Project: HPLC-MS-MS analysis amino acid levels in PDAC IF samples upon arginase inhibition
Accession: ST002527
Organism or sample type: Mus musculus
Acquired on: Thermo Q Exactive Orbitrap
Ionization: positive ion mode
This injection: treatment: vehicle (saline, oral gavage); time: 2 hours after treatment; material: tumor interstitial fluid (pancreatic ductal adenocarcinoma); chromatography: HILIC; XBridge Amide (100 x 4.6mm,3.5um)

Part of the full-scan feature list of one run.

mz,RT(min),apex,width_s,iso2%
154.2151,6.28,1.5e5,29,-
181.0386,6.28,1.3e5,12,-
478.1960,6.28,1.1e5,10,-
204.0268,6.28,1.0e5,13,-
277.1043,6.28,9.9e4,30,-
175.9895,6.28,7.6e4,12,-
217.1042,6.28,7.1e4,12,-
222.0423,6.28,6.6e4,13,-
146.1588,6.28,6.6e4,17,-
382.2711,6.28,6.5e4,9,-
255.0277,6.28,6.4e4,9,-
288.1776,6.28,5.6e4,7,-
140.0816,6.28,4.7e4,12,-
249.9219,6.28,4.5e4,13,-
153.2089,6.28,3.6e4,7,-
122.5470,6.28,3.5e4,7,-
465.2603,6.28,2.9e4,19,-
156.1130,6.28,2.8e4,12,-
121.0395,6.30,6.4e5,7,-
111.5366,6.30,5.6e5,7,-
170.1286,6.30,4.1e5,30,-
260.0662,6.30,3.4e5,10,-
130.5424,6.30,3.2e5,7,-
379.1270,6.30,3.2e5,9,-
260.0550,6.30,2.7e5,13,-
236.0218,6.30,2.4e5,12,-
218.0445,6.30,1.9e5,13,-
225.0828,6.30,1.9e5,16,-
239.0500,6.30,1.6e5,12,-
109.5316,6.30,1.5e5,7,-
244.0887,6.30,1.5e5,12,-
194.9954,6.30,1.2e5,12,-
396.1537,6.30,1.1e5,9,-
147.1621,6.30,1.0e5,29,-
132.0499,6.30,9.9e4,6,-
121.0719,6.30,9.8e4,9,-
83.0215,6.30,9.5e4,10,-
238.0188,6.30,8.3e4,10,-
192.2308,6.30,8.0e4,32,-
119.0344,6.30,7.8e4,6,-
100.5262,6.30,7.8e4,6,-
417.0831,6.30,7.7e4,9,-
137.0456,6.30,6.9e4,10,-
146.1703,6.30,6.7e4,13,-
100.0286,6.30,6.5e4,6,-
362.2528,6.30,5.8e4,10,-
233.0781,6.30,5.8e4,29,-
259.0709,6.30,4.9e4,10,-
497.9795,6.30,4.9e4,26,-
141.5527,6.30,4.8e4,6,-
321.0586,6.30,4.6e4,10,-
201.0312,6.30,4.4e4,9,-
89.0687,6.30,4.3e4,12,-
279.0719,6.30,4.1e4,6,-
284.2328,6.30,4.1e4,27,-
97.9912,6.30,3.9e4,46,-
62.0368,6.30,3.9e4,7,-
179.0179,6.30,3.8e4,9,-
196.9924,6.30,3.4e4,6,-
223.0326,6.30,3.4e4,7,-
140.0127,6.30,3.4e4,6,-
263.0949,6.30,3.4e4,7,-
112.0616,6.30,3.3e4,37,-
148.1716,6.30,2.9e4,7,-
245.0533,6.30,2.9e4,7,-
159.0073,6.33,4.3e5,13,-
219.0286,6.33,2.6e5,14,-
202.0670,6.33,1.1e5,16,-
255.9769,6.33,8.1e4,7,-
98.9954,6.33,7.3e4,12,-
240.0029,6.33,6.9e4,7,-
314.2795,6.33,6.5e4,6,-
143.0295,6.33,6.0e4,13,-
190.1435,6.33,5.2e4,14,-
150.1274,6.33,5.1e4,6,-
195.1490,6.33,4.4e4,6,-
198.2087,6.33,3.9e4,30,-
378.2395,6.33,3.1e4,7,-
265.1767,6.33,2.9e4,19,-
132.9871,6.35,1.2e5,12,-
298.1409,6.35,8.3e4,7,-
232.9398,6.35,7.6e4,16,-
218.0065,6.35,5.9e4,13,-
177.0181,6.35,4.2e4,10,-
73.0760,6.35,4.0e4,22,-
164.9349,6.38,3.9e5,10,-
148.9610,6.38,2.9e5,12,-
256.9843,6.38,2.3e5,16,-
218.1747,6.38,1.6e5,9,-
184.1805,6.38,1.3e5,33,-
241.0111,6.38,1.3e5,17,-
225.0330,6.38,8.6e4,16,-
331.9879,6.38,7.6e4,22,-
186.8281,6.38,5.9e4,26,-
214.1546,6.38,5.7e4,6,-
127.1228,6.38,5.5e4,33,-
156.1017,6.38,5.3e4,9,-
166.9330,6.38,5.3e4,9,-
282.1671,6.38,5.2e4,7,-
241.0062,6.38,4.5e4,10,-
180.1017,6.38,3.8e4,7,-
342.0449,6.38,3.3e4,14,-
248.1631,6.38,3.3e4,14,-
87.0915,6.38,3.2e4,17,-
265.9734,6.40,7.3e4,10,-
320.1808,6.40,6.6e4,17,-
249.9998,6.40,4.8e4,9,-
183.1489,6.40,4.8e4,20,-
225.1343,6.40,4.7e4,23,-
138.0912,6.40,4.4e4,13,-
188.8253,6.40,4.3e4,23,-
181.0150,6.40,4.3e4,54,-
162.1274,6.40,3.5e4,9,-
306.9497,6.40,3.2e4,6,-
124.0756,6.40,2.9e4,9,-
101.0708,6.43,4.9e5,59,-
452.3588,6.43,4.7e4,7,-
473.2636,6.45,3.1e5,7,-
453.1662,6.45,1.2e5,7,-
126.1276,6.45,1.1e5,9,-
157.9740,6.45,4.2e4,46,-
151.0613,6.45,3.2e4,7,-
387.2133,6.47,2.0e5,7,-
160.1330,6.47,1.7e5,9,-
304.2113,6.47,9.6e4,7,-
425.1693,6.47,8.2e4,17,-
252.1703,6.47,7.0e4,7,-
280.9491,6.47,4.5e4,11,-
341.1564,6.47,3.8e4,6,-
88.1120,6.47,3.1e4,19,-
234.9612,6.47,2.9e4,7,-
125.0902,6.47,2.9e4,22,-
158.1650,6.50,6.4e5,24,-
200.9964,6.50,3.9e5,56,-
297.9905,6.50,2.8e5,23,-
262.9799,6.50,2.3e5,14,-
206.1146,6.50,2.0e5,7,-
354.9404,6.50,1.5e5,19,-
181.0198,6.50,1.1e5,23,-
98.9748,6.50,1.0e5,51,-
361.1361,6.50,9.9e4,9,-
191.0223,6.50,9.7e4,9,-
232.0489,6.50,9.4e4,10,-
175.0449,6.50,9.1e4,9,-
182.0257,6.50,8.5e4,30,-
285.2279,6.50,7.5e4,9,-
206.9818,6.50,4.9e4,6,-
270.8845,6.50,4.7e4,42,-
214.9625,6.50,4.7e4,22,-
235.9751,6.50,3.9e4,14,-
89.0707,6.50,3.6e4,32,-
246.8402,6.50,3.3e4,22,-
93.0649,6.50,3.1e4,41,-
244.7865,6.50,2.9e4,14,-
115.0500,6.52,1.1e5,20,-
179.1309,6.52,6.5e4,7,-
226.1910,6.52,6.4e4,6,-
123.9406,6.52,4.8e4,24,-
191.0077,6.52,4.4e4,6,-
216.0274,6.52,4.1e4,19,-
94.9295,6.54,1.2e5,29,-
181.0213,6.54,8.6e4,23,-
452.9178,6.54,4.7e4,16,-
246.7838,6.54,3.8e4,23,-
219.9463,6.54,3.6e4,17,-
185.0457,6.54,2.9e4,6,-
316.1607,6.57,1.0e5,7,-
280.1538,6.57,7.4e4,6,-
258.1081,6.57,6.3e4,6,-
239.0787,6.57,6.3e4,9,-
295.9320,6.57,4.2e4,19,-
132.0767,6.57,3.9e4,7,-
174.1486,6.59,4.8e5,9,-
197.1030,6.59,4.4e5,11,-
121.0395,6.59,3.6e5,10,-
136.0616,6.59,3.2e5,194,-
378.0704,6.59,1.6e5,9,-
232.2016,6.59,1.4e5,9,-
227.2226,6.59,1.1e5,27,-
184.0622,6.59,1.0e5,19,-
160.9011,6.59,9.7e4,14,-
226.0823,6.59,7.5e4,9,-
146.1710,6.59,6.0e4,20,-
258.1697,6.59,5.7e4,20,-
123.0844,6.59,5.2e4,26,-
255.9891,6.59,4.7e4,20,-
89.1072,6.59,4.6e4,39,-
395.9670,6.59,4.4e4,17,-
359.2279,6.59,3.4e4,16,-
182.0771,6.59,3.4e4,16,-
297.9251,6.59,3.3e4,13,-
332.8935,6.59,3.2e4,9,-
256.9639,6.59,3.0e4,16,-
75.0916,6.59,3.0e4,24,-
142.0860,6.62,7.0e5,4,-
163.1089,6.62,3.0e5,9,-
201.0647,6.62,1.9e5,9,-
120.1032,6.62,1.4e5,9,-
185.0910,6.62,1.3e5,9,-
338.9656,6.62,1.1e5,22,-
316.9196,6.62,9.9e4,16,-
244.2492,6.62,9.2e4,7,-
256.9730,6.62,8.6e4,21,-
264.9751,6.62,6.9e4,17,-
201.0716,6.62,6.4e4,22,-
392.9053,6.62,6.3e4,16,-
148.0423,6.62,6.2e4,11,-
83.0629,6.62,5.2e4,20,-
458.9336,6.62,4.4e4,9,-
104.1069,6.62,4.3e4,39,-
114.0611,6.62,4.3e4,13,-
264.0532,6.62,3.7e4,6,-
282.0256,6.62,3.5e4,17,-
217.0493,6.62,3.4e4,17,-
241.9718,6.62,3.3e4,22,-
196.9521,6.64,6.8e5,21,7
294.9288,6.64,6.4e5,20,-
196.9833,6.64,5.9e5,9,-
212.9572,6.64,4.7e5,7,-
154.0721,6.64,4.4e5,10,-
200.0539,6.64,4.4e5,9,-
199.9989,6.64,3.8e5,24,-
223.2729,6.64,3.3e5,27,-
234.9168,6.64,3.2e5,20,-
166.0515,6.64,2.9e5,24,-
112.1120,6.64,2.4e5,13,-
311.0397,6.64,2.2e5,7,-
276.0398,6.64,2.2e5,9,-
339.0168,6.64,2.2e5,23,-
284.1254,6.64,2.1e5,9,-
210.2666,6.64,2.0e5,9,-
175.9987,6.64,1.8e5,9,-
376.9313,6.64,1.8e5,16,-
273.0838,6.64,1.8e5,6,-
224.0876,6.64,1.8e5,23,-
260.0438,6.64,1.7e5,23,-
188.1754,6.64,1.6e5,27,-
115.0630,6.64,1.6e5,10,-
300.9456,6.64,1.5e5,14,-
268.1515,6.64,1.5e5,9,-
178.0721,6.64,1.5e5,9,-
235.0134,6.64,1.5e5,9,-
323.0393,6.64,1.4e5,22,-
220.9410,6.64,1.2e5,20,-
124.0238,6.64,1.2e5,23,-
296.9268,6.64,1.2e5,20,-
295.0344,6.64,1.2e5,7,-
204.2199,6.64,1.2e5,9,-
295.0655,6.64,1.1e5,7,-
436.9431,6.64,1.1e5,17,-
282.0130,6.64,9.7e4,22,-
177.0745,6.64,9.5e4,6,-
332.9902,6.64,9.5e4,7,-
78.9556,6.64,9.0e4,17,-
379.9928,6.64,8.2e4,20,-
160.1806,6.64,7.4e4,9,-
260.0624,6.64,7.3e4,9,-
236.9150,6.64,7.3e4,19,-
160.0247,6.64,6.6e4,7,-
497.4784,6.64,6.1e4,16,-
176.8752,6.64,6.1e4,14,-
161.9925,6.64,5.8e4,17,-
490.2848,6.64,5.7e4,9,-
214.9555,6.64,5.6e4,6,-
169.1334,6.64,5.6e4,30,-
340.9898,6.64,5.5e4,6,-
319.9809,6.64,4.9e4,9,-
198.9814,6.64,4.7e4,6,-
263.0310,6.64,4.7e4,7,-
139.9877,6.64,4.6e4,24,-
153.2088,6.64,4.6e4,13,-
222.2666,6.64,4.5e4,13,-
308.9455,6.64,4.4e4,6,-
364.0154,6.64,4.2e4,19,-
178.1072,6.64,4.2e4,13,-
208.0246,6.64,4.0e4,21,-
119.0351,6.64,3.9e4,6,-
282.9478,6.64,3.2e4,13,-
183.0612,6.66,7.1e5,24,-
206.0771,6.66,6.0e5,24,14
225.0716,6.66,5.5e5,24,16
184.0452,6.66,3.9e5,20,-
186.9951,6.66,3.5e5,13,-
262.9808,6.66,3.1e5,10,-
360.9574,6.66,2.4e5,11,-
206.0271,6.66,2.2e5,20,-
218.0332,6.66,2.0e5,23,-
284.9719,6.66,1.3e5,11,-
173.1165,6.66,1.1e5,7,-
344.9825,6.66,1.0e5,13,-
420.9683,6.66,9.3e4,17,-
259.0597,6.66,9.1e4,24,-
317.0163,6.66,9.0e4,6,-
174.9940,6.66,9.0e4,11,-
106.0456,6.66,8.9e4,48,-
180.0416,6.66,8.7e4,7,-
227.9700,6.66,7.0e4,7,-
180.0322,6.66,6.2e4,7,-
243.9439,6.66,5.8e4,6,-
188.1279,6.66,5.8e4,14,-
110.0599,6.66,5.8e4,25,-
86.0712,6.66,5.6e4,9,-
377.1443,6.66,5.6e4,7,-
304.0075,6.66,5.3e4,10,-
204.9672,6.66,5.0e4,16,-
358.0113,6.66,5.0e4,23,-
144.9272,6.66,4.7e4,14,-
352.8869,6.66,4.7e4,17,-
240.0154,6.66,4.5e4,26,-
268.9982,6.66,4.2e4,6,-
160.0966,6.66,4.2e4,29,-
323.0015,6.66,4.1e4,11,-
143.9944,6.66,4.1e4,20,-
149.0708,6.66,3.4e4,44,-
194.8985,6.66,2.9e4,13,-
227.1246,6.69,4.3e5,4,-
467.1885,6.69,2.9e5,6,-
250.1043,6.69,2.8e5,10,-
116.8907,6.69,7.4e4,32,-
254.9108,6.69,6.7e4,21,-
240.9993,6.69,6.6e4,22,-
432.2370,6.69,6.6e4,24,-
204.0155,6.69,5.9e4,23,-
338.9760,6.69,5.3e4,19,-
186.0428,6.69,4.8e4,20,-
198.9888,6.69,4.6e4,19,-
246.7838,6.69,4.4e4,6,-
154.0861,6.69,4.3e4,10,-
305.1563,6.69,4.2e4,23,-
292.2266,6.69,4.0e4,7,-
225.9975,6.69,3.8e4,20,-
243.0822,6.69,2.9e4,25,-
114.8926,6.71,5.4e5,32,-
155.0869,6.71,4.7e5,6,-
98.9186,6.71,3.0e5,9,-
473.2638,6.71,2.8e5,7,-
213.9340,6.71,2.5e5,9,-
166.0721,6.71,2.1e5,9,-
446.2585,6.71,2.0e5,7,-
129.1020,6.71,2.0e5,59,-
111.0915,6.71,1.7e5,42,-
82.9448,6.71,1.4e5,7,-
451.2139,6.71,1.4e5,6,-
197.9603,6.71,1.4e5,9,-
126.0661,6.71,1.3e5,10,-
238.9870,6.71,1.0e5,9,-
215.9313,6.71,9.0e4,7,-
434.3115,6.71,8.5e4,16,-
286.2483,6.71,8.3e4,24,-
121.9743,6.71,8.3e4,12,-
242.1130,6.71,7.2e4,7,-
170.8540,6.71,7.2e4,9,-
196.0959,6.71,6.7e4,11,-
266.1382,6.71,6.2e4,6,-
202.0556,6.71,6.1e4,24,-
274.1643,6.71,6.1e4,4,-
254.9606,6.71,5.5e4,19,-
172.8514,6.71,5.0e4,24,-
137.9480,6.71,4.8e4,20,-
307.0618,6.71,4.1e4,19,-
82.0262,6.71,3.8e4,36,-
302.1955,6.73,6.2e5,10,-
80.9478,6.73,3.8e5,9,-
210.1332,6.73,3.2e5,12,-
402.2323,6.73,3.2e5,7,-
407.1877,6.73,2.7e5,6,-
240.1015,6.73,2.2e5,9,-
214.9426,6.73,1.2e5,6,-
230.9162,6.73,1.1e5,7,-
298.1138,6.73,8.7e4,12,-
287.1959,6.73,8.1e4,6,-
232.9132,6.73,8.0e4,4,-
189.8896,6.73,7.2e4,6,-
261.1304,6.73,7.0e4,35,-
216.9398,6.73,6.2e4,4,-
263.1387,6.73,6.1e4,7,-
298.9941,6.73,5.1e4,20,-
191.1323,6.73,3.8e4,6,-
216.9808,6.73,3.4e4,8,-
198.0102,6.76,5.3e5,11,28
209.9868,6.76,2.5e5,12,-
156.9837,6.76,2.4e5,12,-
211.9839,6.76,1.7e5,11,-
168.9604,6.76,1.3e5,11,-
158.9807,6.76,7.3e4,9,-
170.9574,6.76,7.3e4,11,-
182.0478,6.76,7.1e4,11,-
217.0048,6.76,4.0e4,9,-
218.0818,6.76,4.0e4,6,-
122.0729,6.76,3.9e4,5,-
150.1048,6.76,3.8e4,8,-
196.0065,6.79,6.4e4,19,-
116.1068,6.81,1.9e5,16,-
166.1224,6.81,1.8e5,9,-
358.2062,6.84,2.2e5,8,-
244.1539,6.84,1.4e5,11,-
259.1032,6.84,5.9e4,10,-
112.0504,6.86,5.1e5,10,-
228.0975,6.86,2.4e5,10,-
133.0718,6.86,6.2e4,11,-
